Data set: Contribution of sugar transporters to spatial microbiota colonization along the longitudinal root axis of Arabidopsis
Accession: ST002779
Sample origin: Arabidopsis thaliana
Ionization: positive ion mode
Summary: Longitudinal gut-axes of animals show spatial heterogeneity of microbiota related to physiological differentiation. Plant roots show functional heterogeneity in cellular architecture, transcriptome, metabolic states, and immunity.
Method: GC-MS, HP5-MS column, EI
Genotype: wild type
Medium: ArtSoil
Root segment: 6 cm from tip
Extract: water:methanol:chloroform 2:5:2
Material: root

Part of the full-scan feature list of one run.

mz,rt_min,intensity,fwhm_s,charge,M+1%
217.098,16.05,6.4e3,1,-,-
245.099,16.09,5.4e3,1,-,-
189.073,16.11,1.0e4,2,-,-
206.094,16.11,5.0e3,2,-,-
215.089,16.11,4.4e3,2,-,-
218.236,16.11,3.2e3,1,-,-
271.113,16.11,3.1e3,2,-,-
161.080,16.11,3.0e3,2,-,-
507.219,16.11,2.2e4,2,1,48
103.056,16.11,2.1e4,2,1,11
291.122,16.11,2.1e4,2,1,30
393.170,16.11,1.8e4,2,1,39
131.034,16.11,1.8e4,3,1,13
205.095,16.11,1.3e4,2,-,-
129.034,16.11,1.2e4,2,-,-
293.133,16.11,1.0e4,2,1,30
343.151,16.11,9.8e3,2,1,32
143.051,16.11,9.1e3,2,1,14
419.184,16.11,8.6e3,2,1,39
243.119,16.11,8.5e3,2,1,26
157.065,16.11,6.0e3,2,-,-
134.046,16.11,5.0e3,2,-,-
190.079,16.11,4.6e3,2,-,-
130.069,16.11,4.4e3,3,-,-
203.086,16.11,4.3e3,2,-,-
417.170,16.11,3.9e3,2,1,36
317.138,16.11,3.8e3,1,-,-
117.031,16.11,3.6e3,2,-,-
304.129,16.11,3.3e3,2,-,-
345.141,16.11,3.1e3,2,-,-
161.078,16.11,3.0e3,2,-,-
231.099,16.11,2.7e3,1,-,-
177.073,16.12,5.5e3,2,-,-
612.289,16.12,5.2e3,2,1,62
230.110,16.12,4.5e3,2,-,-
150.051,16.12,4.2e3,3,-,-
420.184,16.12,3.5e3,2,-,-
322.140,16.12,3.0e3,1,-,-
151.039,16.12,2.7e3,2,-,-
205.050,16.14,5.4e3,1,-,-
384.960,16.14,3.6e3,2,-,-
400.980,16.14,2.1e4,2,1,40
266.997,16.14,1.8e4,2,1,27
232.111,16.14,1.7e4,2,1,22
326.964,16.14,1.6e4,2,-,-
295.099,16.14,1.4e4,2,1,28
460.945,16.14,1.3e4,2,1,41
534.964,16.14,1.1e4,2,1,46
577.116,16.14,1.1e4,2,-,-
324.984,16.14,1.1e4,2,1,30
398.999,16.14,8.6e3,2,1,38
208.030,16.14,7.1e3,2,-,-
578.116,16.14,7.1e3,2,-,-
489.048,16.14,6.5e3,2,1,49
339.034,16.14,5.4e3,2,-,-
579.115,16.14,5.0e3,2,1,41
518.936,16.14,4.9e3,2,1,45
209.027,16.14,4.8e3,2,-,-
327.963,16.14,4.6e3,2,-,-
248.985,16.14,4.2e3,2,-,-
532.981,16.14,4.0e3,2,1,45
458.968,16.14,3.7e3,2,-,-
279.066,16.14,3.6e3,2,-,-
191.023,16.14,3.1e3,1,-,-
474.998,16.14,4.7e3,2,1,45
252.111,16.21,3.9e3,3,-,-
129.037,16.23,3.4e3,3,-,-
327.265,16.23,2.9e3,2,-,-
341.126,16.26,3.0e3,1,1,29
134.041,16.28,3.1e3,3,-,-
253.094,16.28,2.8e3,4,1,29
127.021,16.28,2.8e3,44,-,-
169.063,16.29,2.0e4,2,1,17
243.115,16.29,1.5e4,2,1,24
271.110,16.29,1.4e4,2,1,26
129.067,16.29,1.1e4,3,-,-
117.034,16.29,7.0e3,3,-,-
133.027,16.29,5.0e3,2,-,-
204.092,16.29,4.8e3,4,-,-
245.103,16.29,3.6e3,1,-,-
191.086,16.29,8.0e3,2,-,-
129.033,16.29,7.8e3,2,-,-
103.054,16.29,7.7e3,3,1,12
331.148,16.29,4.9e3,2,-,-
189.068,16.29,4.8e3,3,-,-
133.030,16.29,4.5e3,2,-,-
229.102,16.29,4.4e3,3,-,-
216.005,16.29,3.7e3,2,-,-
231.087,16.29,3.4e3,2,-,-
130.064,16.29,3.1e3,4,-,-
89.039,16.29,2.9e3,6,-,-
205.100,16.31,1.0e4,3,-,-
157.063,16.31,7.9e3,3,1,16
327.297,16.32,9.8e3,2,1,34
305.132,16.35,6.6e3,2,1,32
290.115,16.36,1.8e4,2,1,24
133.058,16.36,6.3e3,1,-,-
392.161,16.36,6.1e3,2,1,31
292.121,16.36,5.8e3,2,1,29
333.126,16.36,3.9e3,2,1,27
217.089,16.36,1.0e4,2,-,-
301.109,16.36,3.1e3,2,-,-
316.133,16.37,8.9e3,2,1,33
202.062,16.37,3.1e3,2,-,-
326.133,16.41,1.1e4,6,-,-
327.128,16.41,4.2e3,5,-,-
325.129,16.42,2.4e4,5,-,-
204.093,16.42,1.1e4,2,-,-
135.051,16.42,9.7e3,6,1,14
355.101,16.42,8.9e3,5,1,30
237.061,16.42,6.2e3,6,1,21
293.131,16.42,2.7e3,2,-,-
253.092,16.42,4.6e3,3,-,-
221.077,16.43,4.8e3,2,-,-
361.156,16.44,4.6e3,2,1,33
253.091,16.44,4.3e3,3,-,-
205.099,16.48,3.4e3,4,-,-
217.095,16.48,5.3e3,7,-,-
72.041,16.50,3.7e3,2,-,-
319.146,16.51,9.1e3,4,1,30
281.042,16.56,9.0e3,2,1,30
369.110,16.56,6.6e3,2,-,-
370.112,16.56,2.9e3,2,-,-
221.077,16.57,1.9e4,2,1,27
207.026,16.57,9.6e3,2,-,-
295.094,16.57,9.5e3,2,1,32
355.070,16.57,3.1e3,1,-,-
217.089,16.65,3.2e3,4,-,-
221.075,16.65,5.3e3,2,1,23
221.077,16.66,4.7e3,2,-,-
217.093,16.70,4.4e3,2,-,-
361.154,16.70,4.2e3,2,1,34
217.087,16.73,3.4e3,1,-,-
145.026,16.73,1.4e4,2,-,-
409.118,16.73,1.4e4,2,1,39
109.097,16.73,6.5e3,2,-,-
131.036,16.73,6.2e3,2,-,-
381.123,16.73,4.9e3,1,1,34
110.103,16.73,2.9e3,3,-,-
337.244,16.74,2.2e4,1,1,27
95.082,16.74,1.5e4,2,-,-
262.220,16.74,1.1e4,2,1,24
80.058,16.74,8.5e3,2,-,-
82.074,16.74,8.3e3,2,-,-
94.074,16.74,7.0e3,2,-,-
69.067,16.74,6.8e3,4,-,-
121.096,16.74,6.8e3,2,-,-
91.051,16.74,6.4e3,2,-,-
68.059,16.74,6.2e3,2,-,-
135.111,16.74,6.1e3,2,-,-
96.088,16.74,5.9e3,3,-,-
150.101,16.74,5.4e3,1,-,-
178.164,16.74,5.4e3,1,1,22
107.081,16.74,5.4e3,2,-,-
149.124,16.74,4.5e3,2,-,-
131.075,16.74,3.9e3,1,-,-
97.096,16.74,3.7e3,4,-,-
135.074,16.74,3.4e3,1,-,-
123.111,16.74,3.2e3,1,-,-
105.065,16.74,3.1e3,2,-,-
122.102,16.74,2.9e3,2,-,-
133.095,16.74,2.7e3,2,-,-
93.067,16.74,8.0e3,2,-,-
108.088,16.74,4.4e3,2,-,-
83.081,16.74,4.2e3,4,-,-
97.061,16.74,2.8e3,3,-,-
143.048,16.74,2.7e3,3,-,-
136.083,16.74,2.7e3,2,-,-
130.043,16.76,2.7e3,3,-,-
117.033,16.77,2.3e4,3,1,11
129.033,16.77,2.0e4,3,-,-
339.260,16.77,1.7e4,2,1,27
77.022,16.77,6.9e3,1,-,-
131.036,16.77,5.2e3,5,-,-
98.069,16.77,4.3e3,2,-,-
84.054,16.77,4.2e3,3,-,-
96.054,16.77,4.0e3,3,-,-
199.108,16.77,3.7e3,2,-,-
264.235,16.77,3.1e3,2,1,19
314.277,16.78,4.2e3,2,1,31
80.056,16.79,4.9e3,2,-,-
131.033,16.83,5.6e3,5,1,15
305.122,16.84,5.1e3,2,-,-
103.054,16.84,4.9e3,2,1,14
337.243,16.84,3.1e3,2,1,27
89.038,16.84,2.9e3,2,-,-
133.010,16.84,2.8e3,3,-,-
217.096,16.84,1.8e4,2,1,24
364.167,16.84,1.1e4,2,-,-
394.170,16.84,8.2e3,2,1,42
189.071,16.84,6.2e3,2,1,20
393.163,16.84,5.2e3,2,-,-
365.171,16.84,5.1e3,2,-,-
262.122,16.84,4.1e3,2,-,-
336.134,16.84,4.0e3,2,1,28
172.088,16.84,3.2e3,2,-,-
133.047,16.84,2.8e3,2,-,-
277.138,16.84,2.7e3,2,-,-
143.050,16.84,3.6e3,3,-,-
191.084,16.84,3.4e3,3,-,-
202.100,16.84,2.8e3,2,-,-
357.158,16.86,2.1e4,2,1,33
372.180,16.86,2.8e3,2,1,35
221.077,16.87,4.4e3,4,-,-
359.285,16.93,1.9e4,2,1,27
132.055,16.93,1.6e4,2,-,-
201.123,16.93,1.5e4,2,1,21
313.245,16.93,1.1e4,2,1,27
81.067,16.93,8.8e3,2,-,-
257.184,16.93,8.5e3,2,1,28
67.052,16.93,8.5e3,2,-,-
83.082,16.93,7.5e3,2,-,-
61.009,16.93,7.0e3,2,1,8
297.213,16.93,6.8e3,2,1,25
171.078,16.93,6.3e3,2,-,-
297.281,16.93,5.6e3,2,1,23
97.096,16.93,5.1e3,1,-,-
243.167,16.93,5.1e3,1,1,25
111.077,16.93,4.9e3,2,-,-
217.094,16.93,4.8e3,4,-,-
187.107,16.93,4.7e3,2,-,-
97.061,16.93,4.3e3,2,-,-
299.228,16.93,3.9e3,2,1,31
215.138,16.93,3.9e3,2,-,-
69.028,16.93,3.6e3,2,-,-
227.138,16.93,3.4e3,2,-,-
89.038,16.93,2.9e3,2,1,14
71.083,16.93,2.9e3,2,-,-
93.066,16.93,2.8e3,2,-,-
131.046,16.93,2.1e4,1,-,-
185.093,16.93,1.2e4,2,1,16
69.067,16.93,1.1e4,2,-,-
143.047,16.93,1.0e4,2,1,15
95.082,16.93,8.8e3,2,-,-
133.061,16.93,8.7e3,1,-,-
98.069,16.93,7.5e3,2,-,-
72.037,16.93,5.1e3,2,-,-
159.077,16.93,4.8e3,2,1,17
241.153,16.93,4.2e3,2,-,-
271.198,16.93,4.1e3,2,1,27
85.045,16.93,3.4e3,2,-,-
109.097,16.93,3.1e3,2,-,-
84.053,16.93,2.9e3,2,-,-
129.063,16.96,3.6e3,1,-,-
204.093,16.97,5.3e3,3,-,-
587.172,16.97,1.7e4,2,1,41
343.141,16.97,1.5e4,2,-,-
422.102,16.97,1.2e4,2,1,39
243.112,16.97,1.1e4,2,-,-
407.079,16.97,9.5e3,2,1,33
191.085,16.97,8.1e3,2,1,19
217.095,16.97,8.0e3,1,-,-
398.102,16.97,7.9e3,2,1,38
255.078,16.97,7.5e3,2,-,-
369.100,16.97,7.2e3,2,-,-
344.137,16.97,7.2e3,2,-,-
133.010,16.97,6.5e3,2,-,-
239.048,16.97,5.9e3,2,1,24
243.057,16.97,5.6e3,2,-,-
242.106,16.97,5.6e3,2,-,-
271.107,16.97,5.1e3,2,-,-
318.137,16.97,4.7e3,2,-,-
497.125,16.97,4.6e3,2,1,46
373.079,16.97,4.6e3,2,1,32
394.107,16.97,4.5e3,2,1,43
270.101,16.97,4.5e3,2,-,-
345.131,16.97,4.3e3,2,1,38
211.994,16.97,4.1e3,2,-,-
317.105,16.97,4.0e3,2,-,-
370.103,16.97,3.9e3,2,1,41
81.031,16.97,3.6e3,2,-,-
305.132,16.97,3.4e3,2,-,-
244.109,16.97,3.3e3,1,-,-
433.190,16.97,3.1e3,2,-,-
156.057,16.97,2.7e3,2,-,-
285.013,16.97,2.7e3,2,1,24
389.114,16.97,2.7e3,2,1,33
133.042,16.97,4.7e3,2,-,-
305.130,16.97,4.1e3,3,-,-
317.109,16.97,4.0e3,2,-,-
387.128,16.97,3.8e3,2,1,39
308.056,16.97,3.4e3,2,1,30
225.043,16.97,2.7e3,2,-,-
103.054,17.07,2.2e4,2,1,10
394.170,17.07,1.5e4,2,1,43
172.091,17.07,1.4e4,2,-,-
364.167,17.07,1.1e4,2,-,-
365.172,17.07,7.9e3,2,-,-
305.124,17.07,7.2e3,2,-,-
393.163,17.07,6.8e3,2,-,-
143.048,17.07,4.7e3,2,-,-
277.137,17.07,4.2e3,2,1,29
130.063,17.07,3.3e3,3,-,-
366.171,17.07,3.0e3,2,-,-
221.078,17.07,6.3e3,3,-,-
235.108,17.07,4.1e3,2,-,-
230.097,17.07,3.9e3,2,-,-
89.039,17.07,3.8e3,3,-,-
147.169,17.07,3.6e3,60,1,15
171.044,17.07,3.1e3,1,-,-
245.095,17.08,2.7e3,2,-,-
190.074,17.08,2.8e3,2,-,-
191.084,17.09,6.1e3,3,-,-
205.097,17.09,5.1e3,2,-,-
217.098,17.09,1.8e4,1,1,23
189.070,17.09,1.5e4,3,1,20
233.095,17.09,1.5e4,2,1,26
204.093,17.09,1.4e4,2,-,-
173.058,17.09,1.3e4,1,1,14
129.033,17.09,1.0e4,2,-,-
169.063,17.09,9.5e3,2,1,19
263.104,17.09,6.7e3,2,-,-
259.110,17.09,5.3e3,1,1,27
287.103,17.09,4.5e3,1,1,24
361.156,17.09,3.7e3,1,-,-
127.021,17.09,2.7e3,45,-,-
129.063,17.10,5.8e3,2,-,-
206.070,17.12,5.2e3,2,-,-
296.116,17.12,3.6e3,2,-,-
133.025,17.12,3.3e3,2,-,-
253.092,17.16,4.7e3,3,1,24
149.051,17.17,1.5e4,2,-,-
279.063,17.17,5.6e3,2,1,30
339.028,17.17,5.4e3,2,-,-
248.982,17.17,4.0e3,1,-,-
133.040,17.17,3.9e3,2,-,-
384.950,17.17,3.1e3,2,1,36
400.974,17.17,2.3e4,2,1,36
295.094,17.17,2.2e4,2,1,31
266.993,17.17,2.0e4,2,1,23
415.025,17.17,1.9e4,2,1,38
503.091,17.17,1.5e4,2,1,52
326.960,17.17,1.4e4,2,1,28
324.980,17.17,1.2e4,2,1,33
265.017,17.17,8.3e3,2,1,25
534.954,17.17,7.7e3,2,-,-
369.110,17.17,7.6e3,2,1,37
474.990,17.17,7.3e3,2,1,45
131.032,17.17,7.2e3,14,-,-
460.942,17.17,6.8e3,2,1,47
489.041,17.17,6.7e3,2,1,45
205.050,17.17,5.3e3,2,-,-
327.958,17.17,4.6e3,2,-,-
359.055,17.17,4.6e3,1,-,-
651.124,17.17,4.6e3,2,-,-
535.954,17.17,4.5e3,2,-,-
413.043,17.17,3.9e3,2,-,-
577.108,17.17,3.8e3,2,-,-
536.952,17.17,3.4e3,2,1,41
652.124,17.17,3.3e3,2,-,-
399.995,17.17,3.1e3,2,-,-
145.083,17.17,3.0e3,2,-,-
459.957,17.17,2.9e3,1,-,-
398.995,17.17,6.8e3,2,-,-
458.961,17.17,6.3e3,2,-,-
475.988,17.17,2.7e3,2,-,-
78.024,17.19,4.6e3,27,-,-
217.085,17.25,3.5e3,1,-,-
78.024,17.34,4.4e3,7,-,-
393.149,17.42,2.9e3,2,1,40
217.090,17.44,4.4e3,2,-,-
98.058,17.45,3.0e3,2,-,-
205.099,17.49,4.1e3,3,-,-
217.096,17.50,8.6e3,4,-,-
133.059,17.50,4.9e3,2,-,-
290.115,17.50,1.6e4,2,1,26
319.147,17.50,6.1e3,3,-,-
131.081,17.53,3.2e3,2,1,18
355.058,17.57,2.9e3,2,-,-
221.077,17.58,1.6e4,2,1,23
295.094,17.58,9.0e3,2,1,30
281.042,17.58,8.1e3,2,-,-
369.110,17.58,5.7e3,2,-,-
370.110,17.58,2.7e3,2,-,-
204.093,17.58,7.7e3,2,-,-
205.097,17.59,2.7e3,2,-,-
217.094,17.59,6.2e3,2,-,-
245.095,17.59,4.1e3,2,1,25
319.146,17.59,3.0e3,3,-,-
355.328,17.67,5.2e3,1,1,35
315.092,17.70,2.0e4,2,1,26
459.148,17.70,2.9e3,2,1,39
217.097,17.71,1.1e4,2,-,-
299.062,17.71,1.4e4,3,1,26
387.129,17.71,1.4e4,2,1,35
247.109,17.71,3.0e3,2,-,-
357.100,17.72,4.1e3,2,1,31
67.052,17.77,2.8e3,10,-,-
72.042,17.77,8.6e3,4,-,-
126.087,17.77,3.0e3,2,-,-
157.063,17.79,5.6e3,2,-,-
133.011,17.79,5.2e3,2,-,-
105.067,17.79,4.0e3,2,-,-
103.053,17.79,3.6e3,3,-,-
315.092,17.79,2.0e4,2,1,26
217.098,17.79,1.8e4,2,1,25
357.101,17.79,1.6e4,2,1,28
247.109,17.79,1.1e4,2,1,21
129.066,17.79,8.1e3,2,-,-
160.074,17.79,8.1e3,2,-,-
